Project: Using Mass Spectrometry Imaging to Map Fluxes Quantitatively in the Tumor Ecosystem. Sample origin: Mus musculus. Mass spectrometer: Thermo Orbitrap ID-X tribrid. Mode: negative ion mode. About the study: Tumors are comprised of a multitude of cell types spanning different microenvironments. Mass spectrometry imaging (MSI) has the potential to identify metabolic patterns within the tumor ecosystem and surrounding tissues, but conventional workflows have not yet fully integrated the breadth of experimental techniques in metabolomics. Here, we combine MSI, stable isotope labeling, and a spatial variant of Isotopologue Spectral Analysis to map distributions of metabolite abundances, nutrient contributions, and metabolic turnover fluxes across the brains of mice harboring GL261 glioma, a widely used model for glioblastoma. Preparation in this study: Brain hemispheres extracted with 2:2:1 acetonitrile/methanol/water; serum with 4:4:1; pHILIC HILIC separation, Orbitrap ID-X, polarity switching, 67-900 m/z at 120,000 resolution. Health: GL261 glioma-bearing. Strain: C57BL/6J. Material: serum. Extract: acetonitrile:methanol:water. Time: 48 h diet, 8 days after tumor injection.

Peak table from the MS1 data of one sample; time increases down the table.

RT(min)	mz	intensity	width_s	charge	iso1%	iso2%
3.27	238.937	5.4e3	15	-	-	-
3.27	356.858	3.5e3	19	-	-	-
3.27	412.970	2.9e3	8	-	-	-
3.27	182.827	2.8e3	15	-	-	-
3.27	374.869	2.8e3	13	-	-	-
3.27	296.101	2.8e3	27	-	-	-
3.30	157.013	3.0e4	17	-	-	-
3.30	243.065	2.3e4	13	-	-	-
3.30	214.957	1.1e4	13	-	-	-
3.30	270.948	1.1e4	33	-	-	-
3.30	245.078	1.1e4	19	-	-	-
3.30	272.947	1.0e4	21	-	-	-
3.30	129.057	9.6e3	46	-	-	-
3.30	346.119	8.8e3	21	-	-	-
3.30	308.996	8.5e3	17	-	-	-
3.30	95.952	8.5e3	8	-	-	-
3.30	80.919	8.2e3	36	-	-	-
3.30	325.004	6.9e3	15	-	-	-
3.30	226.761	6.9e3	17	-	-	-
3.30	434.836	5.5e3	46	-	-	-
3.30	300.040	5.0e3	27	-	-	-
3.30	254.933	4.6e3	29	-	-	-
3.30	236.940	4.4e3	17	-	-	-
3.30	373.103	4.3e3	27	-	-	-
3.30	299.685	4.3e3	23	-	-	-
3.30	252.935	3.8e3	23	-	-	-
3.30	236.942	3.8e3	10	-	-	-
3.30	80.920	3.6e3	27	-	-	-
3.30	330.979	3.3e3	19	-	-	-
3.30	275.955	3.2e3	46	-	-	-
3.30	290.007	3.0e3	29	-	-	-
3.30	315.035	2.7e3	10	-	-	-
3.34	94.982	2.6e4	10	-	-	-
3.34	224.765	2.0e4	29	-	-	-
3.34	135.035	1.6e4	6	-	-	-
3.34	276.966	1.2e4	48	-	-	-
3.34	76.971	1.2e4	8	-	-	-
3.34	255.242	1.1e4	99	-	-	-
3.34	436.834	9.1e3	27	-	-	-
3.34	78.921	7.1e3	36	-	-	-
3.34	260.780	6.2e3	36	-	-	-
3.34	311.698	5.9e3	29	-	-	-
3.34	256.879	5.7e3	50	-	-	-
3.34	375.100	4.5e3	29	-	-	-
3.34	196.073	3.2e3	27	-	-	-
3.34	80.894	2.8e3	25	-	-	-
3.37	279.019	1.4e5	6	-	-	-
3.37	272.944	1.6e4	48	-	-	-
3.37	255.241	1.4e4	15	-	-	-
3.41	91.032	1.0e5	13	-	-	-
3.41	255.882	9.4e3	44	-	-	-
3.41	253.884	9.1e3	46	-	-	-
3.41	518.851	6.4e3	97	1	33	-
3.41	311.701	6.0e3	21	-	-	-
3.41	303.066	6.0e3	17	-	-	-
3.41	331.861	5.5e3	48	-	-	-
3.41	74.991	5.1e3	8	-	-	-
3.41	310.905	4.7e3	27	-	-	-
3.41	201.822	4.7e3	29	-	-	-
3.41	199.085	4.5e3	17	-	-	-
3.41	213.150	3.6e3	80	-	-	-
3.41	514.812	3.6e3	38	-	-	-
3.41	105.961	3.5e3	99	-	-	-
3.41	282.255	3.1e3	58	-	-	-
3.44	330.862	4.4e4	36	-	-	-
3.44	381.044	3.6e4	15	1	8	-
3.44	167.853	2.2e4	27	-	-	-
3.44	241.219	2.1e4	27	-	-	-
3.44	399.192	1.5e4	12	-	-	-
3.44	258.782	1.4e4	25	-	-	-
3.44	171.848	1.4e4	36	-	-	-
3.44	253.096	1.2e4	17	-	-	-
3.44	459.022	8.9e3	19	-	-	-
3.44	221.074	8.4e3	17	-	-	-
3.44	276.969	7.6e3	57	-	-	-
3.44	273.001	7.5e3	15	-	-	-
3.44	253.886	6.5e3	40	-	-	-
3.44	380.047	6.4e3	19	-	-	-
3.44	245.100	6.3e3	12	-	-	-
3.44	407.178	5.9e3	12	-	-	-
3.44	503.166	5.8e3	8	-	-	-
3.44	255.884	5.5e3	44	-	-	-
3.44	337.037	5.1e3	12	-	-	-
3.44	256.787	4.4e3	29	-	-	-
3.44	258.113	4.3e3	15	-	-	-
3.44	460.971	3.8e3	13	-	-	-
3.44	194.942	3.5e3	23	-	-	-
3.48	169.850	8.9e4	31	-	-	-
3.48	198.089	6.2e4	12	-	-	-
3.48	332.860	5.3e4	34	1	6	8
3.48	167.852	4.1e4	31	-	-	-
3.48	358.994	2.3e4	15	-	-	-
3.48	253.093	1.9e4	15	-	-	-
3.48	167.066	1.7e4	17	-	-	-
3.48	356.996	1.7e4	15	-	-	-
3.48	270.946	1.6e4	50	-	-	-
3.48	114.936	1.4e4	40	-	-	-
3.48	274.996	1.3e4	15	-	-	-
3.48	292.892	1.1e4	29	-	-	-
3.48	272.998	1.1e4	17	-	-	-
